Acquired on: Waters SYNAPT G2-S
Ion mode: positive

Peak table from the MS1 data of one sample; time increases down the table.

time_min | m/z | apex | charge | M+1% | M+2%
20.67 | 701.537 | 1.0e3 | - | - | -
20.67 | 695.538 | 9.1e2 | - | - | -
20.67 | 802.680 | 8.9e2 | - | - | -
20.67 | 661.531 | 7.2e2 | - | - | -
20.67 | 536.168 | 7.8e2 | - | - | -
20.67 | 97.969 | 7.5e2 | - | - | -
20.67 | 832.232 | 6.6e2 | - | - | -
20.69 | 533.525 | 8.0e2 | - | - | -
20.71 | 507.547 | 8.3e2 | - | - | -
20.71 | 703.530 | 6.3e2 | - | - | -
20.71 | 661.542 | 6.0e2 | - | - | -
20.72 | 577.515 | 6.1e2 | - | - | -
20.72 | 272.258 | 6.0e2 | - | - | -
20.72 | 240.268 | 8.7e2 | - | - | -
20.72 | 695.531 | 8.6e2 | 1 | 37 | -
20.72 | 833.241 | 7.6e2 | - | - | -
20.72 | 394.439 | 6.7e2 | - | - | -
20.75 | 630.612 | 6.1e2 | - | - | -
20.77 | 702.554 | 6.1e2 | - | - | -
20.81 | 645.540 | 8.7e2 | 1 | 41 | -
20.81 | 455.313 | 6.1e2 | - | - | -
20.81 | 712.512 | 1.1e3 | - | - | -
20.81 | 300.290 | 7.9e2 | - | - | -
20.81 | 691.594 | 8.6e2 | - | - | -
20.81 | 217.105 | 7.3e2 | - | - | -
20.82 | 787.656 | 1.2e3 | - | - | -
20.82 | 832.250 | 6.1e2 | - | - | -
20.83 | 519.513 | 6.1e2 | - | - | -
20.84 | 903.279 | 6.8e2 | - | - | -
20.85 | 816.697 | 1.2e3 | - | - | -
20.85 | 661.531 | 8.5e2 | - | - | -
20.85 | 902.275 | 8.2e2 | 1 | 50 | -
20.85 | 834.238 | 7.5e2 | - | - | -
20.85 | 605.548 | 7.4e2 | - | - | -
20.87 | 902.288 | 6.5e2 | 1 | 63 | -
20.87 | 515.514 | 6.3e2 | - | - | -
20.88 | 305.303 | 8.9e2 | - | - | -
20.88 | 235.169 | 6.4e2 | - | - | -
20.88 | 702.538 | 6.0e2 | - | - | -
20.89 | 464.359 | 8.2e2 | - | - | -
